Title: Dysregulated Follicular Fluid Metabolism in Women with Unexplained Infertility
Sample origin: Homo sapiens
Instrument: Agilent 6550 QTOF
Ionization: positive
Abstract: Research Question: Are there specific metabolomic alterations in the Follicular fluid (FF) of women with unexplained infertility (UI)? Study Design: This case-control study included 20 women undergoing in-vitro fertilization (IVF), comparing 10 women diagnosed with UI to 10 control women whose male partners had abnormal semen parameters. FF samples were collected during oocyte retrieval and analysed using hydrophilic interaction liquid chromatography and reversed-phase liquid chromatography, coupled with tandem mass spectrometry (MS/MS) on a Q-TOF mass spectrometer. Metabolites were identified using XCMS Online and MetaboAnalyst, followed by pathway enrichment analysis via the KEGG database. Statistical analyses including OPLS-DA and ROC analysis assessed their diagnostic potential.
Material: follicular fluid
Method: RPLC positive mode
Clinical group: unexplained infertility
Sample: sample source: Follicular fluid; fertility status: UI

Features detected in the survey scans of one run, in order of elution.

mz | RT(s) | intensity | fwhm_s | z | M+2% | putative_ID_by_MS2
122.0945 | 351 | 2.7e4 | 15 | - | - |
293.1864 | 351 | 2.6e4 | 22 | 2 | - |
432.2330 | 354 | 1.4e6 | 34 | 1 | 4 | C24H34NO6+
310.1975 | 354 | 6.9e5 | 24 | 1 | - |
315.0930 | 354 | 1.5e5 | 31 | 1 | 2 |
271.1036 | 354 | 8.1e4 | 34 | 1 | 4 |
251.1237 | 354 | 2.6e4 | 39 | 1 | - |
229.1306 | 354 | 2.2e4 | 24 | 1 | - |
239.0780 | 354 | 2.0e4 | 31 | - | - |
347.1185 | 358 | 9.8e4 | 31 | 1 | 3 | C17H19N2O6+
392.1762 | 358 | 8.2e4 | 31 | - | - |
490.2793 | 358 | 5.8e4 | 13 | - | - |
218.2078 | 358 | 4.5e4 | 24 | 1 | - |
254.1009 | 358 | 4.2e4 | 31 | - | - |
359.1987 | 358 | 2.4e4 | 18 | 1 | - |
495.2347 | 358 | 2.1e4 | 13 | - | - |
177.0853 | 358 | 2.0e4 | 21 | - | - |
158.1873 | 358 | 1.8e4 | 19 | - | - |
130.1570 | 361 | 1.1e6 | 16 | 1 | - |
391.2249 | 361 | 3.4e4 | 16 | 1 | - |
402.2655 | 361 | 2.7e4 | 22 | 1 | - |
386.2688 | 361 | 2.7e4 | 16 | - | - |
330.2204 | 361 | 2.0e4 | 50 | - | - |
189.0989 | 361 | 1.8e4 | 16 | - | - |
430.2382 | 363 | 3.1e5 | 15 | 1 | - |
225.0873 | 363 | 1.0e5 | 25 | 1 | - |
197.0934 | 363 | 2.8e4 | 28 | 1 | - |
338.2273 | 363 | 2.1e4 | 25 | - | - |
288.2130 | 367 | 3.9e5 | 18 | - | - |
109.0994 | 367 | 5.8e4 | 20 | 1 | - |
275.1962 | 367 | 4.8e4 | 25 | 1 | - |
302.2275 | 367 | 3.7e4 | 24 | 1 | - |
483.2994 | 367 | 3.3e4 | 18 | 1 | - |
253.1747 | 367 | 2.9e4 | 18 | 1 | - |
358.2521 | 367 | 2.9e4 | 20 | 1 | - |
173.0715 | 367 | 2.2e4 | 18 | - | - |
432.2745 | 369 | 6.9e5 | 9 | 1 | 3 |
437.2299 | 369 | 2.0e5 | 13 | 1 | - |
415.2480 | 369 | 1.3e5 | 13 | - | - |
347.2163 | 369 | 1.1e5 | 38 | 1 | 4 |
265.1918 | 369 | 8.9e4 | 15 | 2 | - |
529.3776 | 369 | 6.0e4 | 15 | 1 | - |
460.3042 | 369 | 5.8e4 | 13 | - | - |
416.2791 | 369 | 4.6e4 | 15 | 1 | - |
315.1996 | 369 | 3.8e4 | 24 | 2 | - |
142.9989 | 369 | 3.1e4 | 249 | - | - |
421.2346 | 369 | 2.3e4 | 15 | - | - |
314.2284 | 373 | 4.5e5 | 24 | 1 | - |
389.2460 | 373 | 1.3e5 | 12 | 1 | - |
367.2635 | 373 | 7.4e4 | 15 | 1 | - |
140.1048 | 373 | 5.4e4 | 15 | - | - |
384.2891 | 373 | 3.6e4 | 15 | - | - |
246.2391 | 376 | 2.2e5 | 27 | 1 | 2 |
312.2119 | 376 | 8.7e4 | 37 | - | - |
112.1104 | 376 | 7.5e4 | 16 | 1 | - |
491.2506 | 376 | 4.8e4 | 21 | 1 | - |
534.3047 | 376 | 3.2e4 | 12 | - | - |
448.2268 | 378 | 5.1e4 | 25 | 1 | 7 |
283.1131 | 378 | 4.7e4 | 31 | 1 | - |
273.1807 | 378 | 3.6e4 | 25 | 1 | - |
235.1297 | 378 | 3.3e4 | 25 | 1 | - |
430.2944 | 378 | 2.9e4 | 15 | 1 | - |
446.2914 | 378 | 2.1e4 | 18 | 1 | - |
158.1514 | 382 | 4.6e5 | 22 | 1 | - |
279.0898 | 382 | 4.3e5 | 22 | 1 | - |
453.3380 | 382 | 4.1e5 | 12 | 1 | 4 |
475.3194 | 382 | 1.4e5 | 12 | - | - |
635.3587 | 382 | 5.6e4 | 21 | 1 | 34 |
425.1506 | 382 | 4.8e4 | 38 | 1 | - |
498.3943 | 382 | 3.6e4 | 12 | 1 | - |
167.0800 | 382 | 2.5e4 | 19 | - | - |
555.3563 | 382 | 2.1e4 | 25 | 1 | - |
599.3835 | 385 | 3.5e5 | 18 | 1 | 6 |
300.1951 | 385 | 1.3e5 | 21 | 2 | - |
271.0746 | 385 | 4.1e4 | 24 | 1 | - |
209.1497 | 385 | 3.3e4 | 31 | 1 | - |
295.2003 | 385 | 2.0e4 | 31 | - | - |
331.2226 | 388 | 3.9e6 | 28 | 1 | - |
333.2351 | 388 | 2.1e5 | 25 | 1 | 2 |
481.2558 | 388 | 1.2e5 | 12 | 1 | - |
477.3041 | 388 | 9.1e4 | 12 | 1 | - |
313.2122 | 388 | 8.2e4 | 31 | - | - |
459.2737 | 388 | 7.2e4 | 12 | - | - |
328.2432 | 388 | 6.0e4 | 19 | 1 | - |
504.3308 | 388 | 4.4e4 | 12 | - | - |
271.2012 | 388 | 3.1e4 | 31 | 1 | - |
228.2286 | 391 | 1.5e5 | 26 | 1 | - |
289.2123 | 391 | 1.3e5 | 21 | 1 | 3 |
384.7668 | 391 | 9.2e4 | 23 | 2 | - |
287.1972 | 391 | 3.9e4 | 44 | - | - |
325.2245 | 391 | 2.7e4 | 21 | 1 | - |
340.2451 | 391 | 2.5e4 | 28 | 1 | - |
316.2440 | 394 | 3.7e5 | 18 | - | - |
463.2960 | 394 | 2.8e4 | 29 | 1 | - |
474.3194 | 394 | 2.7e4 | 16 | - | - |
386.2836 | 394 | 1.9e4 | 71 | - | - |
442.3311 | 397 | 3.6e4 | 16 | 1 | - |
326.0803 | 397 | 2.7e4 | 23 | 1 | 33 |
425.3043 | 397 | 2.4e4 | 16 | 1 | - |
331.1256 | 397 | 1.9e4 | 32 | 1 | - |
387.1871 | 401 | 2.2e5 | 32 | 1 | 3 |
184.1665 | 401 | 8.9e4 | 16 | 1 | - |
447.2863 | 401 | 4.3e4 | 16 | 1 | - |
444.2928 | 401 | 1.9e4 | 38 | - | - |
520.3266 | 403 | 2.9e5 | 13 | 1 | 4 |
525.2814 | 403 | 6.7e4 | 13 | 1 | - |
503.2998 | 403 | 3.2e4 | 13 | - | - |
230.2442 | 403 | 3.1e4 | 55 | 1 | - |
350.1679 | 403 | 2.5e4 | 32 | 1 | 35 |
548.3556 | 403 | 2.5e4 | 23 | 1 | - |
288.1528 | 403 | 2.5e4 | 35 | - | - |
274.2705 | 408 | 1.3e6 | 29 | 1 | 1 |
566.4202 | 408 | 7.2e4 | 16 | 1 | - |
588.4016 | 408 | 4.1e4 | 16 | - | - |
518.3455 | 408 | 1.9e4 | 16 | 1 | - |
460.2642 | 410 | 4.2e6 | 38 | 1 | 4 |
119.0838 | 410 | 9.0e5 | 36 | 1 | - |
446.2485 | 410 | 2.2e5 | 38 | 1 | 5 |
342.2592 | 410 | 1.3e5 | 29 | 1 | - |
471.3004 | 410 | 1.0e5 | 26 | 1 | 10 |
474.2786 | 410 | 4.7e4 | 39 | 1 | - |
235.1654 | 410 | 4.2e4 | 31 | 1 | - |
494.2471 | 410 | 3.9e4 | 29 | 1 | 6 |
277.1759 | 410 | 3.6e4 | 31 | - | - |
295.1130 | 410 | 3.4e4 | 36 | 1 | - |
846.4317 | 410 | 2.9e4 | 22 | 1 | 16 |
397.1953 | 410 | 2.9e4 | 36 | 1 | - |
117.0681 | 410 | 2.3e4 | 48 | - | - |
107.0837 | 410 | 2.1e4 | 46 | - | - |
317.2069 | 410 | 2.1e4 | 19 | 1 | - |
486.2597 | 410 | 2.0e4 | 46 | 1 | - |
290.2642 | 410 | 2.0e4 | 35 | 1 | - |
415.2067 | 413 | 3.9e6 | 36 | 1 | 3 |
135.0779 | 413 | 7.2e4 | 41 | 1 | - |
281.1340 | 413 | 7.1e4 | 36 | 1 | - |
103.0525 | 413 | 2.1e4 | 46 | - | - |
286.1404 | 417 | 7.8e5 | 34 | 1 | - |
437.1884 | 417 | 4.5e5 | 35 | 1 | 4 |
115.0522 | 417 | 5.7e4 | 79 | - | - |
453.1615 | 417 | 4.5e4 | 33 | 1 | 10 |
490.3157 | 417 | 4.0e4 | 16 | - | - |
201.0502 | 417 | 3.0e4 | 51 | 1 | - |
249.1806 | 417 | 2.3e4 | 31 | 1 | - |
564.3521 | 420 | 1.4e5 | 14 | 1 | - |
329.2082 | 420 | 6.7e4 | 25 | 1 | - |
569.3071 | 420 | 3.0e4 | 14 | - | - |
272.2541 | 420 | 2.3e4 | 34 | 1 | - |
713.4127 | 423 | 2.5e4 | 22 | 1 | - |
318.2956 | 427 | 5.5e4 | 27 | 1 | - |
288.2852 | 427 | 3.0e4 | 29 | 1 | - |
351.2098 | 427 | 1.8e4 | 32 | - | - |
317.2422 | 430 | 9.3e5 | 37 | 1 | 2 |
368.2743 | 430 | 9.5e4 | 30 | 1 | - |
139.1207 | 430 | 4.1e4 | 35 | 1 | - |
299.2319 | 430 | 3.4e4 | 37 | 1 | - |
571.3148 | 430 | 2.9e4 | 22 | 1 | - |
256.2595 | 430 | 2.5e4 | 30 | 1 | - |
209.1287 | 430 | 1.8e4 | 30 | 1 | - |
344.2748 | 432 | 1.0e5 | 27 | 1 | 3 |
608.3775 | 432 | 6.1e4 | 13 | - | - |
356.2744 | 432 | 2.9e4 | 30 | 1 | - |
315.2294 | 437 | 1.1e7 | 56 | 1 | - | C21H31O2+
297.2171 | 437 | 1.6e5 | 42 | 1 | - |
414.2337 | 437 | 6.1e4 | 30 | - | - |
369.1769 | 437 | 4.9e4 | 30 | - | - |
109.0631 | 437 | 4.5e4 | 46 | - | - |
629.4479 | 437 | 3.1e4 | 34 | 1 | 24 |
279.2073 | 437 | 3.1e4 | 40 | 1 | - |
128.0597 | 437 | 3.0e4 | 81 | - | - |
258.2752 | 437 | 2.7e4 | 82 | 1 | - |
457.2208 | 437 | 2.1e4 | 39 | 1 | - |
301.1372 | 440 | 3.7e5 | 33 | 1 | 2 |
205.0828 | 440 | 7.1e4 | 36 | 1 | - |
256.2052 | 440 | 3.4e4 | 17 | 1 | - |
119.0473 | 440 | 3.1e4 | 138 | - | - |
255.2070 | 440 | 2.7e4 | 53 | - | - |
473.3155 | 440 | 2.4e4 | 44 | 1 | - |
268.2593 | 440 | 2.0e4 | 53 | 1 | - |
149.0209 | 442 | 2.5e5 | 36 | 1 | 1 |
279.1553 | 442 | 1.8e5 | 36 | 1 | - |
121.0262 | 442 | 2.8e4 | 36 | - | - |
324.2125 | 447 | 1.5e5 | 40 | 1 | 3 |
578.3670 | 447 | 3.9e4 | 13 | 1 | - |
652.4031 | 447 | 2.2e4 | 13 | 1 | - |
609.2740 | 450 | 1.9e6 | 34 | 1 | 7 | C33H41N2O9+
358.2882 | 450 | 2.9e4 | 49 | 1 | 17 |
512.3277 | 452 | 4.6e4 | 32 | - | - |
313.2271 | 452 | 3.6e4 | 36 | - | - |
145.0988 | 452 | 1.9e4 | 88 | - | - |
370.2902 | 457 | 2.1e5 | 39 | 1 | - |
414.2964 | 457 | 7.3e4 | 30 | - | - |
449.3191 | 457 | 2.3e4 | 36 | - | - |
402.2222 | 457 | 1.9e4 | 62 | - | - |
291.2481 | 457 | 1.8e4 | 33 | 1 | - |
302.3014 | 460 | 4.1e5 | 39 | 1 | 2 |
622.3926 | 460 | 3.6e4 | 14 | - | - |
432.3084 | 460 | 3.4e4 | 47 | - | - |
394.2895 | 460 | 3.1e4 | 43 | - | - |
472.2992 | 460 | 2.8e4 | 30 | - | - |
148.1099 | 460 | 1.9e4 | 20 | - | - |
478.3822 | 462 | 4.1e4 | 35 | 1 | - |
415.3143 | 466 | 9.0e4 | 74 | - | - |
534.3181 | 466 | 3.2e4 | 35 | 1 | - |
462.2889 | 466 | 3.1e4 | 45 | 1 | - |
150.1254 | 470 | 9.8e4 | 17 | 1 | - |
455.3071 | 470 | 6.1e4 | 42 | 1 | - |
444.2450 | 470 | 3.9e4 | 29 | 1 | - |
312.1550 | 470 | 3.7e4 | 51 | 1 | - |
666.4181 | 470 | 2.8e4 | 13 | - | - |
399.1875 | 470 | 2.5e4 | 29 | - | - |
257.1861 | 470 | 2.1e4 | 39 | 1 | - |
345.2372 | 470 | 1.8e4 | 36 | 1 | - |
335.2743 | 472 | 3.5e4 | 29 | 1 | - |
380.3310 | 472 | 2.3e4 | 29 | 1 | - |
412.2836 | 472 | 2.0e4 | 39 | - | - |
255.0799 | 479 | 6.4e4 | 43 | 1 | - |
447.3041 | 479 | 5.0e4 | 30 | 1 | - |
447.2001 | 479 | 2.4e4 | 29 | - | - |
710.4440 | 479 | 1.8e4 | 10 | - | - |
445.2924 | 482 | 5.1e4 | 32 | 1 | - |
396.3208 | 482 | 4.0e4 | 25 | - | - |
401.2811 | 482 | 2.7e4 | 26 | 1 | - |
379.2985 | 482 | 2.2e4 | 32 | 1 | - |
431.3095 | 486 | 4.9e4 | 58 | - | - |
357.2721 | 486 | 4.9e4 | 23 | - | - |
317.2052 | 486 | 2.0e4 | 26 | 1 | - |
424.3558 | 486 | 1.8e4 | 29 | - | - |
546.3205 | 486 | 1.8e4 | 26 | 1 | - |
490.2842 | 489 | 1.2e5 | 26 | 1 | - |
271.2018 | 489 | 1.2e5 | 33 | 1 | - |
279.2266 | 489 | 2.5e4 | 45 | 1 | - |
295.2223 | 489 | 2.1e4 | 35 | 1 | - |
395.2900 | 489 | 1.9e4 | 61 | - | - |
277.2116 | 489 | 1.8e4 | 35 | 1 | - |
468.3034 | 492 | 1.2e6 | 29 | 1 | 4 | LPC 14:0, C22H46NO7P [M+H]+
372.3059 | 492 | 9.8e4 | 29 | 1 | 4 |
440.3514 | 492 | 5.3e4 | 26 | 1 | - |
492.3006 | 492 | 2.2e4 | 36 | - | - |
433.3233 | 492 | 2.2e4 | 55 | 1 | - |
397.3061 | 498 | 3.7e4 | 45 | - | - |
429.2945 | 498 | 2.8e4 | 52 | - | - |
387.1806 | 498 | 2.6e4 | 74 | - | - |
516.2998 | 501 | 1.9e5 | 22 | 1 | - |
399.3220 | 501 | 8.3e4 | 25 | 1 | 6 |
484.3778 | 501 | 6.3e4 | 22 | 1 | - |
512.3279 | 501 | 5.6e4 | 25 | 1 | 8 |
416.3214 | 501 | 2.4e4 | 72 | - | - |
634.3712 | 501 | 2.1e4 | 22 | 1 | - |
538.3313 | 501 | 2.0e4 | 22 | - | - |
437.2964 | 501 | 1.9e4 | 22 | 1 | - |
429.2574 | 501 | 1.8e4 | 22 | - | - |
439.3125 | 501 | 1.8e4 | 26 | - | - |
494.3185 | 505 | 2.5e6 | 22 | 1 | - |
398.3211 | 505 | 1.7e5 | 22 | - | - |
478.2872 | 505 | 1.1e5 | 21 | 1 | - |
413.2995 | 505 | 9.3e4 | 30 | - | - |
504.2990 | 505 | 5.2e4 | 18 | 1 | 10 |
422.3205 | 505 | 2.3e4 | 22 | - | - |
550.2683 | 505 | 2.0e4 | 18 | - | - |
361.2683 | 505 | 1.8e4 | 26 | 1 | - |
482.3192 | 507 | 7.6e5 | 23 | 1 | 4 |
542.3168 | 507 | 4.4e5 | 23 | 1 | - |
330.3321 | 507 | 1.5e5 | 23 | 1 | 2 |
502.2874 | 507 | 1.1e5 | 26 | 1 | - |
528.4037 | 507 | 5.4e4 | 21 | 1 | 7 |
987.6291 | 507 | 4.2e4 | 18 | 1 | - |
443.2743 | 507 | 2.9e4 | 21 | - | - |
566.3147 | 512 | 1.0e5 | 24 | 1 | - |
526.2884 | 512 | 3.4e4 | 26 | - | - |
572.4289 | 512 | 3.1e4 | 24 | 1 | - |
279.6433 | 512 | 2.1e4 | 24 | 2 | - |
520.3347 | 514 | 6.9e6 | 20 | 1 | - | LPC 18:2, C26H50NO7P [M+H]+
544.3338 | 514 | 3.3e6 | 22 | 1 | - |
989.6457 | 514 | 1.3e5 | 17 | 1 | - |
454.2868 | 514 | 4.3e4 | 32 | - | - | LPE 16:0, C21H44NO7P [M+H]+
508.3325 | 514 | 3.8e4 | 28 | 1 | - |
527.3061 | 514 | 2.2e4 | 20 | 2 | - |
526.3180 | 514 | 2.1e4 | 16 | - | - |
568.3332 | 516 | 2.7e5 | 30 | 1 | - |
184.0707 | 516 | 1.9e5 | 33 | 1 | - | C5H15NO4P+
977.6456 | 516 | 6.1e4 | 26 | 1 | 13 |
424.3373 | 516 | 5.6e4 | 26 | 1 | - |
991.6634 | 537 | 5.5e6 | 34 | 1 | 16 |
400.3360 | 537 | 5.0e4 | 47 | - | - |
515.3066 | 549 | 2.6e4 | 55 | 2 | - |
678.4693 | 549 | 2.0e4 | 30 | 1 | 11 |
496.3370 | 552 | 1.1e7 | 66 | 1 | 6 | LPC 16:0, C24H50NO7P [M+H]+
478.3233 | 552 | 2.2e5 | 55 | 1 | - |
426.3517 | 556 | 9.3e4 | 29 | 1 | - |
977.6799 | 556 | 8.9e4 | 29 | 1 | 12 |
975.6659 | 556 | 7.3e4 | 26 | 1 | - |
722.4951 | 556 | 2.2e4 | 29 | 1 | 10 |
534.2879 | 556 | 2.0e4 | 56 | 1 | 17 |
522.3497 | 560 | 4.9e6 | 28 | 1 | - | LPC 18:1, C26H52NO7P [M+H]+
518.3163 | 560 | 8.4e5 | 35 | 1 | - | C24H50NNaO7P+
570.3475 | 560 | 1.1e5 | 35 | 1 | - |
104.1054 | 560 | 6.7e4 | 93 | 1 | - |
459.2417 | 560 | 3.6e4 | 28 | - | - |
766.5207 | 560 | 2.3e4 | 28 | 1 | 15 |
482.3550 | 563 | 5.3e5 | 25 | 1 | 4 |
480.3393 | 563 | 4.4e5 | 29 | 1 | - | C24H51NO6P+
504.3373 | 563 | 7.7e4 | 29 | 1 | - |
399.3194 | 563 | 3.5e4 | 25 | - | - |
502.3208 | 563 | 2.3e4 | 25 | 1 | - |
810.5466 | 563 | 1.9e4 | 25 | 1 | 12 |
510.3506 | 566 | 7.4e5 | 28 | 1 | 4 |
572.3634 | 566 | 1.1e5 | 25 | 1 | - |
358.3624 | 566 | 5.7e4 | 22 | 1 | 3 |
532.3306 | 566 | 4.2e4 | 22 | 1 | 12 |
508.3702 | 570 | 4.1e5 | 27 | 1 | - |
548.3621 | 570 | 1.7e5 | 27 | 1 | - |
482.3183 | 570 | 1.2e5 | 20 | 1 | 4 |
397.3048 | 570 | 1.0e5 | 20 | 1 | - |
440.4036 | 570 | 8.9e4 | 23 | 1 | 5 |
530.3496 | 570 | 2.7e4 | 24 | 1 | - |
494.3507 | 570 | 2.2e4 | 28 | 1 | - |
536.3626 | 570 | 2.1e4 | 28 | 1 | - |
529.3231 | 570 | 1.8e4 | 28 | 2 | - |
341.3000 | 572 | 2.4e4 | 34 | 1 | - |
546.3480 | 578 | 1.1e6 | 49 | 1 | - | C28H52NO7P [M+H]+
428.3669 | 578 | 2.3e4 | 25 | - | - |
310.3056 | 578 | 2.0e4 | 25 | - | - |
506.3543 | 580 | 2.3e5 | 37 | 1 | - |
562.3190 | 580 | 2.1e4 | 47 | 1 | 13 |
524.3682 | 583 | 1.2e7 | 37 | 1 | 7 | LPC 18:0, C26H54NO7P [M+H]+
540.4191 | 583 | 9.7e4 | 28 | 1 | 7 |
543.3365 | 583 | 3.3e4 | 28 | 2 | - |
550.3786 | 591 | 1.1e5 | 30 | 1 | - |
487.2726 | 594 | 3.1e4 | 47 | - | - |
468.4349 | 598 | 1.3e5 | 19 | 1 | 5 |
510.3844 | 598 | 1.2e5 | 26 | 1 | - |
391.2786 | 598 | 2.4e4 | 31 | 1 | - |
413.2603 | 598 | 2.4e4 | 26 | 1 | - |
428.4024 | 598 | 1.9e4 | 22 | 1 | - |
637.2990 | 600 | 4.5e6 | 22 | 1 | 7 |
659.2804 | 600 | 3.5e5 | 22 | 1 | 7 |
581.2361 | 600 | 2.6e5 | 19 | 1 | 6 |
654.3246 | 600 | 2.4e5 | 22 | 1 | 6 |
538.3800 | 600 | 6.0e4 | 28 | 1 | - |
972.4690 | 600 | 2.1e4 | 13 | 2 | - |
975.4490 | 600 | 1.9e4 | 16 | - | - |
974.6303 | 603 | 4.0e5 | 20 | 1 | 17 |
668.3401 | 603 | 1.5e5 | 25 | 1 | 7 |
621.3028 | 603 | 1.0e5 | 20 | 1 | 7 |
536.3996 | 603 | 2.0e4 | 31 | 1 | - |
682.3564 | 607 | 3.8e6 | 25 | 1 | 7 |
338.3377 | 607 | 3.4e6 | 21 | 1 | 2 |
568.4513 | 607 | 2.5e5 | 22 | 1 | 6 |
321.3110 | 607 | 1.9e5 | 18 | 1 | - |
675.6679 | 607 | 1.5e5 | 18 | 1 | 9 |
360.3184 | 607 | 7.9e4 | 18 | 1 | - |
696.3680 | 607 | 5.3e4 | 31 | 1 | 9 |
303.3000 | 607 | 5.3e4 | 18 | 1 | - |
666.3590 | 607 | 3.5e4 | 22 | 1 | - |
383.3939 | 609 | 4.7e4 | 22 | 1 | - |
563.4208 | 609 | 3.4e4 | 27 | - | - |
465.3821 | 609 | 2.5e4 | 27 | 1 | - |
451.3708 | 609 | 2.0e4 | 27 | - | - |
539.2482 | 609 | 2.0e4 | 18 | 1 | - |
576.3238 | 609 | 1.9e4 | 41 | 1 | - |
456.4356 | 613 | 4.2e5 | 19 | 1 | 5 |
552.3953 | 613 | 8.3e4 | 25 | 1 | - | LPC 20:0, C28H58NO7P [M+H]+
419.3442 | 613 | 2.8e4 | 25 | 1 | - |
421.3609 | 613 | 2.8e4 | 24 | 1 | - |
425.3733 | 613 | 2.5e4 | 30 | - | - |
519.3959 | 613 | 2.4e4 | 21 | - | - |
407.3796 | 613 | 2.3e4 | 23 | 1 | - |
503.4031 | 613 | 2.1e4 | 27 | 1 | - |
315.2282 | 616 | 4.5e5 | 45 | 1 | - |
435.3762 | 616 | 6.2e4 | 20 | 1 | - |
398.4297 | 616 | 6.2e4 | 17 | 1 | - |
405.3665 | 616 | 4.5e4 | 33 | 1 | - |
286.1395 | 616 | 4.4e4 | 39 | 1 | - |
433.3610 | 616 | 4.3e4 | 25 | 1 | - |
368.2285 | 616 | 3.8e4 | 23 | 1 | - |
521.4134 | 616 | 3.5e4 | 25 | - | - |
566.4685 | 616 | 3.5e4 | 23 | - | - |
464.3687 | 616 | 3.3e4 | 18 | - | - |
419.3098 | 616 | 3.1e4 | 15 | 1 | - |
367.2214 | 616 | 2.6e4 | 25 | - | - |
391.3518 | 616 | 2.3e4 | 31 | 1 | - |
353.3358 | 616 | 2.3e4 | 20 | 1 | - |
403.3509 | 616 | 2.1e4 | 31 | 1 | - |
586.4957 | 616 | 2.1e4 | 31 | 1 | - |
415.3508 | 616 | 2.0e4 | 25 | 1 | - |
562.4154 | 616 | 2.0e4 | 27 | - | - |
393.3656 | 616 | 1.9e4 | 20 | - | - |
540.4480 | 616 | 1.9e4 | 23 | - | - |
449.3558 | 616 | 1.8e4 | 30 | 1 | - |
460.2633 | 618 | 1.1e5 | 34 | 1 | 5 |
585.2632 | 618 | 9.2e4 | 27 | 1 | 8 |
568.4838 | 618 | 7.4e4 | 14 | 1 | - |
366.3677 | 618 | 7.3e4 | 17 | 1 | - |
505.4187 | 618 | 5.5e4 | 21 | 1 | 13 |
383.3258 | 618 | 5.3e4 | 21 | 1 | - |
111.0421 | 618 | 4.3e4 | 47 | - | - |
523.4299 | 618 | 3.3e4 | 20 | - | - |
274.2697 | 618 | 3.0e4 | 45 | 1 | - |
545.4094 | 618 | 2.5e4 | 21 | - | - |
470.4137 | 618 | 2.3e4 | 18 | 1 | - |
